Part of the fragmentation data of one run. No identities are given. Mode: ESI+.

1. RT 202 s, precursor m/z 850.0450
177.079 57
235.978 46
247.938 51
269.946 54
319.950 49
357.225 50
543.952 49
590.958 53
675.978 180
693.486 57
807.929 89
807.996 999
809.007 152
850.049 201

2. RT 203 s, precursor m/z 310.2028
81.069 79
85.029 456
119.086 63
137.059 77
146.992 63
149.097 74
157.046 87
188.991 75
202.078 67
222.078 74
243.018 65
251.121 94
305.874 90
310.204 999

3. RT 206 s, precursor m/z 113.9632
81.034 210
86.029 97
90.947 229
96.033 136
97.028 185
113.963 999

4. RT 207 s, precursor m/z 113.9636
90.943 99
97.066 117
113.964 999

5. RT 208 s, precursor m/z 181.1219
78.995 133
91.054 141
97.969 285
109.021 206
112.073 126
117.959 188
118.940 115
122.103 123
123.079 999
124.078 126
141.960 375
158.072 126
159.960 166
161.036 141

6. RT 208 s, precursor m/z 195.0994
93.069 518
95.012 616
97.994 469
110.976 506
118.945 444
123.042 469
131.970 481
134.883 444
135.045 974
137.097 999
147.033 567
154.943 469
154.969 419
175.952 407

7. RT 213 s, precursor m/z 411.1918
117.071 74
118.064 81
130.064 53
131.076 63
144.082 98
146.098 85
178.084 134
192.974 39
200.109 47
204.101 646
249.119 44
365.187 595
366.188 165
411.190 999

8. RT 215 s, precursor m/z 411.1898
118.065 192
131.077 172
157.078 152
202.016 112
204.102 999
205.101 106
236.098 109
265.083 238
295.160 141
307.920 132
334.194 115
365.192 588
366.187 210
372.922 138

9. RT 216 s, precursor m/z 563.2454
199.025 76
225.156 82
241.156 76
343.084 98
351.166 86
359.023 80
387.210 291
388.217 175
404.463 86
408.960 122
482.224 96
538.506 76
554.505 82
563.250 999

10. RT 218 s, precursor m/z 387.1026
129.067 144
132.044 453
147.064 134
166.085 117
221.049 144
222.095 261
224.108 278
225.114 172
252.100 185
253.113 330
369.091 652
370.095 223
385.100 130
387.105 999

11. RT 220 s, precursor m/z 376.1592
105.069 130
124.074 126
132.069 126
136.072 255
150.090 381
151.098 211
184.996 137
188.069 133
193.032 148
312.903 130
338.045 141
358.145 307
359.147 181
376.158 999

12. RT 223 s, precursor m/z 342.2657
80.949 88
92.018 93
123.116 85
141.152 121
159.074 102
168.081 59
170.106 95
192.140 119
215.063 104
256.188 76
273.095 116
282.092 81
320.876 107
342.262 999

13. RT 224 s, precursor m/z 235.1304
93.068 97
113.963 89
137.056 97
158.997 84
173.004 110
174.076 102
176.966 107
186.958 115
195.006 100
211.859 102
220.068 113
221.058 84
223.038 81
235.133 999

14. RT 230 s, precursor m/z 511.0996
121.028 118
121.103 79
145.103 70
154.987 212
159.029 54
177.047 68
249.032 699
251.027 137
335.067 999
336.076 275
398.222 53
412.289 314
413.277 53
511.106 57

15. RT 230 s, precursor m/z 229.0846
140.984 103
141.062 79
144.056 107
144.990 75
152.061 132
153.073 105
158.060 111
160.047 97
168.054 322
183.079 999
184.037 111
185.091 83
202.096 83
229.088 685

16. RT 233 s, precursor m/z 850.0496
164.960 49
208.008 59
227.934 56
242.939 50
248.916 53
302.926 52
338.936 57
429.964 65
543.949 84
563.969 56
675.992 130
808.002 999
811.320 51
850.051 147

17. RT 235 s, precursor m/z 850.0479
155.982 81
227.927 112
247.936 112
248.094 69
276.969 72
391.930 78
461.088 63
526.932 72
599.615 67
619.337 66
635.973 120
808.004 999
809.000 218
850.046 313

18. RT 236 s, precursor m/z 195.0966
135.045 999
137.135 311
138.038 527
138.066 635
140.903 432
149.962 500
151.944 513
152.930 324
155.088 391
163.984 513
170.915 445
176.036 554
180.074 445
193.082 337

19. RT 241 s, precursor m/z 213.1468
82.026 90
84.958 135
115.953 112
125.987 168
131.928 225
146.962 123
152.996 101
158.934 79
161.134 135
162.007 172
175.909 105
181.053 183
191.953 131
213.145 999

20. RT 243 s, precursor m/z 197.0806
83.085 127
85.061 96
91.054 102
99.006 96
113.028 108
123.080 130
134.959 114
146.997 93
151.075 114
167.040 142
171.066 111
172.013 127
182.061 130
197.084 999

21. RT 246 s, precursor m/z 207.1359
84.958 71
130.071 76
131.001 60
143.996 59
149.022 83
165.066 78
167.025 57
172.995 55
173.035 57
182.124 114
186.930 67
190.086 112
191.063 66
207.135 999

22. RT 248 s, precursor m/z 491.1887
82.943 210
99.007 255
131.047 245
199.020 175
202.077 215
309.166 235
315.158 999
346.988 175
368.075 185
384.737 210
414.302 210
415.258 195
423.921 180
425.074 180

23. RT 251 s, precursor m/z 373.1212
119.069 29
120.083 41
121.090 27
127.074 39
134.098 42
148.075 328
149.129 28
150.091 877
151.092 115
200.942 27
293.955 28
365.324 27
371.109 210
373.123 999

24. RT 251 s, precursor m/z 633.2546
225.097 171
226.111 203
239.119 199
254.079 353
268.092 171
269.125 171
303.105 191
337.107 203
345.148 999
346.147 341
410.876 171
448.869 187
625.723 227
633.247 386

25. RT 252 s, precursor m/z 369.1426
107.074 94
135.075 160
138.094 114
141.072 123
148.057 144
148.075 668
150.090 554
195.119 98
226.989 94
265.190 141
294.134 100
337.113 999
338.122 135
369.146 671

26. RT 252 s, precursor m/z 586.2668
107.048 299
147.081 611
159.089 182
161.099 447
163.114 151
175.113 166
187.113 222
271.204 314
341.206 154
345.216 210
367.107 173
410.241 570
411.241 222
586.270 999

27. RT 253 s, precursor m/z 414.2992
156.984 132
159.120 117
161.131 169
181.080 114
199.152 234
212.965 120
234.948 117
263.117 120
271.944 120
295.004 132
321.259 123
328.995 209
357.225 117
414.304 999

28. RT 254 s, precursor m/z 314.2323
85.028 999
98.068 235
125.035 248
144.103 382
148.074 329
189.125 248
204.075 268
255.155 657
269.107 302
275.176 416
287.123 255
294.978 288
307.212 382
312.232 248

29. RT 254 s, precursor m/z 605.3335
93.015 166
179.978 131
221.112 131
227.143 163
283.251 156
307.150 152
356.867 170
357.184 999
358.183 617
405.256 138
434.900 177
478.221 145
539.777 195
605.337 500

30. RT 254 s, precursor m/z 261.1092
80.943 106
82.942 88
121.101 163
129.974 80
149.013 83
174.058 93
179.069 111
184.039 145
185.985 88
207.022 88
211.021 88
218.876 104
233.819 98
261.110 999

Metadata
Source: Homo sapiens
Instrument: maXis 4G
Preparation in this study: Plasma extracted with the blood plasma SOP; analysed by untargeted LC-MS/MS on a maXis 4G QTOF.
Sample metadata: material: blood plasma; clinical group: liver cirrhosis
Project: Nobel twin study blood plasma
